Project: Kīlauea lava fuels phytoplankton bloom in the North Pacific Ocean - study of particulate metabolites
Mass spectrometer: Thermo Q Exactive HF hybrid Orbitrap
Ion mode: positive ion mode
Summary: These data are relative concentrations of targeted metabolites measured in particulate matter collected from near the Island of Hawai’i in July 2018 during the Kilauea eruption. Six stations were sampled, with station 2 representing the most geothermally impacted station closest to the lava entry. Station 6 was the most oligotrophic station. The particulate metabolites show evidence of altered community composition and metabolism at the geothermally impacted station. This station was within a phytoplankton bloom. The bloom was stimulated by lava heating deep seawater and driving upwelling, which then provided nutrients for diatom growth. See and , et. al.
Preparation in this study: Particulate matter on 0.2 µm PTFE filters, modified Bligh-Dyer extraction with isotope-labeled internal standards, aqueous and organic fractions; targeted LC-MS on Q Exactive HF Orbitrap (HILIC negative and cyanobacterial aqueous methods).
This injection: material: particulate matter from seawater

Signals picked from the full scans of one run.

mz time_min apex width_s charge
164.0669 0.52 7.0e5 1 -
172.9771 0.53 8.3e5 2 -
200.9723 0.53 8.3e5 3 -
141.0509 0.53 8.2e5 1 -
149.9404 0.53 7.5e5 3 -
159.9691 0.53 5.9e5 4 -
111.9687 0.53 4.5e5 3 -
111.0920 0.53 4.4e5 3 -
156.9661 0.53 3.7e5 3 -
112.0872 0.53 2.5e5 2 -
109.0764 0.53 2.2e5 3 -
136.0618 0.53 1.9e5 3 -
167.9986 0.53 1.9e5 3 -
159.9647 0.53 1.6e5 3 -
114.9644 0.53 1.6e5 3 -
126.1027 0.53 1.5e5 2 -
107.9508 0.53 1.4e5 3 -
151.0978 0.53 1.3e5 2 -
191.9561 0.53 1.3e5 3 -
169.1084 0.53 1.3e5 2 -
159.9618 0.53 1.3e5 3 -
155.9907 0.53 1.1e5 3 -
126.9556 0.53 1.1e5 3 -
138.9953 0.53 1.1e5 3 -
153.1134 0.53 1.1e5 2 -
215.9799 0.53 1.0e5 3 -
97.9692 0.53 9.3e4 3 -
236.9386 0.53 9.3e4 3 -
133.9747 0.53 8.2e4 3 -
167.9820 0.53 7.6e4 3 -
135.0475 0.53 7.5e4 2 -
303.8839 0.53 7.3e4 4 -
275.8889 0.53 6.3e4 2 -
293.8550 0.53 6.3e4 2 -
127.9723 0.53 5.6e4 3 -
284.8538 0.53 5.5e4 3 -
131.0704 0.53 4.5e4 4 -
137.9875 0.53 7.7e5 4 -
114.9718 0.53 6.0e5 3 -
165.9829 0.53 4.5e5 3 -
189.9591 0.53 4.4e5 3 -
102.0134 0.53 4.1e5 3 -
111.9847 0.53 3.0e5 3 -
146.9613 0.53 2.9e5 3 -
227.9828 0.53 2.7e5 4 -
213.9829 0.53 2.7e5 4 -
90.9482 0.53 2.6e5 3 -
96.9614 0.53 2.5e5 3 -
354.0332 0.53 1.7e5 3 -
169.9976 0.53 1.7e5 3 -
97.5148 0.53 1.7e5 3 -
166.9431 0.53 1.6e5 3 -
214.0037 0.53 1.2e5 2 -
103.9560 0.53 1.1e5 3 -
123.9646 0.53 1.0e5 3 -
101.0714 0.53 8.9e4 4 -
184.5399 0.53 8.7e4 3 -
135.9454 0.53 8.7e4 3 -
184.9609 0.53 8.4e4 3 -
207.9252 0.53 8.2e4 3 -
202.9512 0.53 7.2e4 3 -
105.9542 0.53 5.2e4 3 -
121.9664 0.54 2.3e5 4 -
231.1162 0.54 1.7e5 3 -
217.9539 0.54 8.0e4 3 -
139.9822 0.54 6.7e4 3 -
110.5190 0.54 6.6e4 3 -
154.0975 0.54 4.9e4 2 -
122.0966 0.54 4.6e4 3 -
150.0142 0.54 3.6e5 3 -
97.0289 0.54 3.3e5 4 -
178.1226 0.54 1.3e5 3 -
182.1360 0.54 6.2e4 3 -
98.9846 0.54 6.2e4 3 -
146.0386 0.54 5.2e4 3 -
229.0031 0.54 4.9e4 3 -
198.0010 0.54 4.9e4 2 -
168.9402 0.54 4.6e4 3 -
130.0080 0.55 9.1e5 3 -
171.0344 0.55 1.8e5 3 -
130.0864 0.55 1.6e5 4 -
196.0479 0.55 1.6e5 4 -
133.9681 0.55 1.1e5 3 -
97.0081 0.55 6.8e4 3 -
161.0057 0.55 5.3e4 3 -
148.0185 0.55 5.4e5 3 -
176.0134 0.55 3.2e5 3 -
152.9949 0.55 2.4e5 4 -
199.0295 0.55 1.9e5 3 -
166.9908 0.55 1.1e5 3 -
110.5206 0.55 9.6e4 3 -
339.0688 0.55 9.3e4 4 -
137.0961 0.55 4.5e4 4 -
252.9367 0.55 4.5e4 2 -
115.0756 0.56 6.6e5 4 1
108.0448 0.56 4.6e5 4 -
138.4800 0.56 3.4e5 4 -
226.0531 0.56 8.9e4 3 -
157.0857 0.56 6.7e4 2 -
98.0605 0.56 6.5e4 3 -
114.0552 0.56 5.6e4 4 -
251.9290 0.56 5.3e4 3 -
137.4828 0.56 4.7e4 3 -
129.0911 0.57 5.6e5 4 -
94.0656 0.57 5.0e5 3 -
95.0189 0.57 4.0e5 3 -
97.0653 0.57 3.7e5 4 -
143.1067 0.57 3.5e5 4 -
111.0808 0.57 3.2e5 3 -
136.0216 0.57 2.9e5 4 -
139.1118 0.57 2.9e5 3 -
127.0755 0.57 2.8e5 3 -
95.0860 0.57 2.2e5 3 -
99.0445 0.57 1.9e5 4 -
116.1072 0.57 1.2e5 2 -
198.0106 0.57 9.3e4 3 -
259.1476 0.57 8.6e4 3 -
108.0216 0.57 8.2e4 3 -
155.1066 0.57 8.1e4 3 -
216.0542 0.57 7.5e4 2 -
189.9798 0.57 6.9e4 3 -
151.1118 0.57 6.8e4 3 -
196.0168 0.57 6.8e4 3 -
104.0710 0.57 5.8e4 3 -
168.9606 0.57 5.3e4 3 -
171.1015 0.57 5.1e4 1 -
112.0760 0.57 5.0e4 3 -
135.1169 0.57 4.8e4 3 -
199.1692 0.57 4.7e4 4 -
235.9731 0.57 4.4e4 2 -
102.0918 0.57 7.0e5 3 -
101.0601 0.57 4.9e5 4 -
113.0600 0.57 3.7e5 4 -
173.0302 0.57 3.6e5 4 -
114.0916 0.57 3.1e5 4 -
100.1125 0.57 2.6e5 3 -
210.0584 0.57 2.0e5 3 -
157.1223 0.57 1.4e5 2 -
139.0754 0.57 1.3e5 3 -
127.1119 0.57 1.3e5 3 -
260.9538 0.57 1.1e5 3 -
109.0652 0.57 1.0e5 3 -
177.0547 0.57 8.6e4 3 -
171.1379 0.57 8.6e4 3 -
122.0369 0.57 8.2e4 3 -
135.0441 0.57 7.0e4 4 -
237.9378 0.57 7.0e4 3 -
223.0965 0.57 6.1e4 3 -
125.0235 0.57 5.7e4 3 -
149.0597 0.57 5.5e4 3 -
169.1223 0.57 5.4e4 3 -
133.0649 0.57 5.2e4 3 -
163.1328 0.57 4.7e4 2 -
146.9803 0.58 7.8e5 7 -
113.0964 0.58 2.3e5 3 -
122.0603 0.58 3.4e5 4 -
125.0963 0.58 2.7e5 3 -
161.0143 0.59 9.5e5 2 -
168.0254 0.59 9.4e5 2 -
191.4891 0.59 1.1e6 3 -
321.6028 0.59 9.1e5 1 -
129.9794 0.59 8.7e5 2 -
206.4680 0.59 8.7e5 2 -
186.9712 0.59 8.3e5 1 -
279.9774 0.59 7.8e5 4 -
200.0769 0.59 6.6e5 1 -
231.5171 0.59 6.2e5 2 -
225.9867 0.59 6.0e5 1 -
104.0496 0.60 9.8e5 2 -
352.4524 0.60 9.6e5 2 -
316.2771 0.60 8.7e5 2 -
339.9460 0.60 8.6e5 2 -
351.9545 0.60 8.5e5 2 -
299.4742 0.60 8.5e5 3 -
208.5009 0.60 6.9e5 1 -
261.4615 0.60 6.5e5 1 -
185.0236 0.60 5.6e5 1 -
359.9431 0.60 5.6e5 4 -
239.0336 0.60 4.7e5 2 -
97.0452 0.60 4.5e5 1 -
341.4189 0.60 8.6e5 2 -
316.6107 0.60 8.4e5 2 -
98.5507 0.60 7.1e5 2 -
265.9667 0.60 6.6e5 4 -
351.4540 0.61 1.1e6 4 -
222.6035 0.61 9.9e5 4 -
238.9819 0.61 9.8e5 2 -
284.4285 0.61 9.4e5 2 -
139.4867 0.61 9.3e5 2 -
316.9429 0.61 9.2e5 3 -
312.4560 0.61 8.7e5 2 -
114.5587 0.61 8.4e5 3 -
102.5328 0.61 8.2e5 4 -
299.4428 0.61 7.7e5 2 -
365.9091 0.61 6.9e5 2 -
357.9207 0.61 6.5e5 2 -
493.3616 0.61 6.1e5 2 -
300.4410 0.61 6.0e5 2 -
292.2926 0.61 5.7e5 2 -
198.0049 0.61 1.0e6 3 -
102.5275 0.61 1.0e6 2 -
103.5509 0.61 9.5e5 2 -
346.9183 0.61 9.5e5 3 -
307.4576 0.61 9.4e5 2 -
210.4627 0.61 9.2e5 2 -
235.4939 0.61 9.1e5 3 -
285.9456 0.61 9.1e5 2 -
196.0389 0.61 9.1e5 3 -
301.4226 0.61 8.8e5 2 -
315.4774 0.61 8.4e5 2 -
350.9129 0.61 8.4e5 2 -
377.9091 0.61 8.3e5 2 -
243.5005 0.61 7.9e5 2 -
377.2429 0.61 7.7e5 2 3
491.3634 0.61 7.6e5 2 -
307.9320 0.61 7.5e5 2 -
140.5337 0.61 7.3e5 4 -
292.4614 0.61 7.1e5 2 -
437.9156 0.61 7.0e5 4 -
242.4707 0.61 7.0e5 2 -
178.0150 0.61 6.7e5 3 -
432.9363 0.61 6.6e5 3 -
276.4398 0.61 6.4e5 2 -
502.8713 0.61 6.4e5 2 -
181.0717 0.61 6.4e5 3 -
92.5229 0.61 6.2e5 2 -
229.9456 0.61 6.1e5 2 -
288.9469 0.61 5.6e5 2 -
260.9878 0.61 5.2e5 3 -
135.4671 0.62 1.1e6 2 -
294.4325 0.62 1.0e6 2 -
176.5241 0.62 1.0e6 3 -
438.4026 0.62 1.0e6 2 -
231.9747 0.62 1.0e6 2 -
242.9773 0.62 9.8e5 3 -
184.5309 0.62 9.6e5 3 -
292.4173 0.62 9.5e5 2 -
374.9146 0.62 9.4e5 2 -
139.9852 0.62 9.4e5 3 -
373.2487 0.62 9.3e5 2 -
324.2660 0.62 9.3e5 2 -
302.4392 0.62 9.1e5 2 -
417.8876 0.62 9.0e5 1 -
368.3983 0.62 8.9e5 2 -
221.9574 0.62 8.8e5 2 -
453.3811 0.62 8.8e5 1 -
298.9333 0.62 8.8e5 2 -
364.9105 0.62 8.7e5 2 -
365.9271 0.62 8.6e5 2 -
303.4511 0.62 8.4e5 2 -
164.4918 0.62 8.3e5 3 -
366.9254 0.62 8.3e5 2 -
148.9905 0.62 8.2e5 3 -
121.9923 0.62 8.1e5 3 -
491.8640 0.62 8.0e5 2 -
306.9387 0.62 7.9e5 2 -
484.3736 0.62 7.9e5 2 2
382.9033 0.62 7.6e5 2 -
153.0097 0.62 7.6e5 3 -
181.9789 0.62 7.4e5 3 -
286.4436 0.62 7.3e5 2 -
371.4263 0.62 7.3e5 1 -
212.9521 0.62 7.1e5 2 -
246.4906 0.62 6.6e5 2 -
235.4807 0.62 6.5e5 2 -
424.8791 0.62 6.2e5 2 -
137.9698 0.62 6.2e5 2 -
148.4919 0.62 6.2e5 2 -
173.9903 0.62 6.1e5 2 -
209.4462 0.62 5.9e5 2 -
210.9859 0.62 5.9e5 1 -
112.9872 0.62 1.0e6 3 -
155.9803 0.62 9.6e5 3 -
176.0272 0.62 9.3e5 3 -
359.9116 0.62 9.3e5 2 -
291.9603 0.62 9.2e5 3 -
270.9545 0.62 9.0e5 2 -
218.4516 0.62 9.0e5 2 -
437.4036 0.62 8.9e5 1 -
303.4689 0.62 8.6e5 2 -
176.0255 0.62 8.6e5 3 -
262.9657 0.62 7.9e5 2 -
173.4970 0.62 7.9e5 3 -
426.8946 0.62 7.9e5 2 -
360.4093 0.62 7.8e5 2 -
291.9428 0.62 7.7e5 2 -
251.4711 0.62 5.9e5 2 -
191.5209 0.63 1.0e6 3 -
258.4966 0.63 9.2e5 3 -
319.4467 0.63 8.8e5 2 -
314.9769 0.63 7.8e5 2 -
230.9586 0.63 9.8e5 2 -
487.8435 0.63 8.5e5 2 -
438.9120 0.63 7.9e5 3 -
246.9887 0.63 7.9e5 3 -
222.9196 0.64 1.0e6 1 -
291.9287 0.64 9.8e5 4 -
348.9329 0.64 7.0e5 4 -
224.9792 0.64 6.2e5 1 -
263.9336 0.64 9.1e5 4 -
147.0306 0.64 7.8e5 1 -
185.0234 0.64 7.4e5 3 -
101.9773 0.64 6.0e5 2 -
200.0436 0.64 5.1e5 1 -
162.0074 0.65 4.1e5 2 -
174.9946 0.65 4.1e5 1 -
330.7462 0.65 1.1e6 1 -
219.8913 0.65 1.0e6 2 -
233.8717 0.65 1.0e6 2 -
175.9131 0.65 9.9e5 2 -
398.7337 0.65 9.5e5 2 -
200.8769 0.65 8.2e5 3 -
394.8183 0.65 8.1e5 1 -
340.7750 0.65 7.6e5 1 -
279.9008 0.65 7.5e5 1 -
281.8977 0.65 7.3e5 1 -
214.9425 0.65 6.8e5 2 -
446.6635 0.65 6.7e5 1 -
282.8347 0.65 6.4e5 3 -
406.7653 0.65 6.2e5 2 -
196.8753 0.65 6.1e5 2 -
340.7933 0.65 5.6e5 2 -
404.6824 0.65 5.3e5 1 -
402.6852 0.65 5.1e5 2 -
326.7519 0.65 5.1e5 2 -
388.7047 0.65 5.0e5 1 -
412.7140 0.65 5.0e5 2 -
332.7433 0.65 5.0e5 1 -
414.7112 0.65 4.9e5 2 -
456.6922 0.65 4.7e5 1 -
400.7306 0.65 4.7e5 2 -
279.8471 0.65 4.5e5 2 -
454.6951 0.65 4.5e5 2 -
394.7394 0.65 4.5e5 2 -
179.9434 0.65 4.1e5 2 -
208.9938 0.65 3.8e5 2 -
185.9779 0.65 3.4e5 2 -
231.8746 0.66 9.8e5 2 -
238.8204 0.66 7.0e5 2 -
504.6216 0.66 6.2e5 2 -
338.7963 0.66 5.6e5 2 -
208.8587 0.66 5.2e5 2 -
512.6535 0.66 4.7e5 2 -
252.8008 0.66 9.2e5 2 -
582.5782 0.67 1.0e6 2 -
368.7188 0.67 1.0e6 2 -
472.6522 0.67 9.8e5 2 -
588.5692 0.67 9.5e5 2 -
464.6639 0.67 9.4e5 2 -
646.5279 0.67 9.3e5 2 -
364.7247 0.67 7.7e5 2 -
698.4953 0.67 7.6e5 2 -
291.8303 0.67 7.6e5 2 -
356.7347 0.67 7.5e5 2 -
486.6322 0.67 7.0e5 2 -
250.8397 0.67 6.9e5 2 -
602.5488 0.67 6.7e5 2 -
716.4688 0.67 6.4e5 2 -
289.8332 0.67 5.9e5 2 -
648.5247 0.67 5.5e5 1 -
210.8557 0.67 4.6e5 2 -
604.5464 0.67 4.1e5 1 -
298.7763 0.67 4.1e5 2 -
820.4036 0.67 4.0e5 1 -
480.6408 0.67 3.4e5 2 -
636.5167 0.67 3.2e5 1 -
544.5907 0.68 9.8e5 2 -
508.6243 0.68 9.7e5 1 -
450.6648 0.68 9.6e5 2 -
786.4364 0.68 9.5e5 2 -
390.7199 0.68 9.5e5 2 -
622.5433 0.68 9.4e5 1 -
414.6934 0.68 9.3e5 2 -
540.5965 0.68 9.2e5 2 -
602.5756 0.68 9.1e5 2 -
482.6383 0.68 9.1e5 2 -
726.4807 0.68 9.1e5 2 -
566.5829 0.68 8.9e5 1 -
562.5891 0.68 8.8e5 1 -
444.6736 0.68 8.7e5 2 -
612.5604 0.68 8.6e5 2 -
706.4837 0.68 8.1e5 2 -
522.6225 0.68 8.1e5 2 -
624.5410 0.68 7.9e5 2 -
600.5520 0.68 7.9e5 2 -
640.5369 0.68 7.8e5 2 -
320.7703 0.68 7.4e5 2 -
720.4897 0.68 7.1e5 1 -
718.4655 0.68 7.0e5 2 -
760.4480 0.68 6.9e5 1 -
670.5192 0.68 6.9e5 1 -
682.4986 0.68 6.9e5 1 -
393.7156 0.68 6.8e5 1 -
658.5104 0.68 6.8e5 2 -
840.4000 0.68 6.7e5 1 -
830.4325 0.68 6.7e5 1 -
650.5656 0.68 6.5e5 2 -
796.4185 0.68 6.3e5 1 -
826.4382 0.68 6.3e5 2 -
660.5073 0.68 6.1e5 2 -
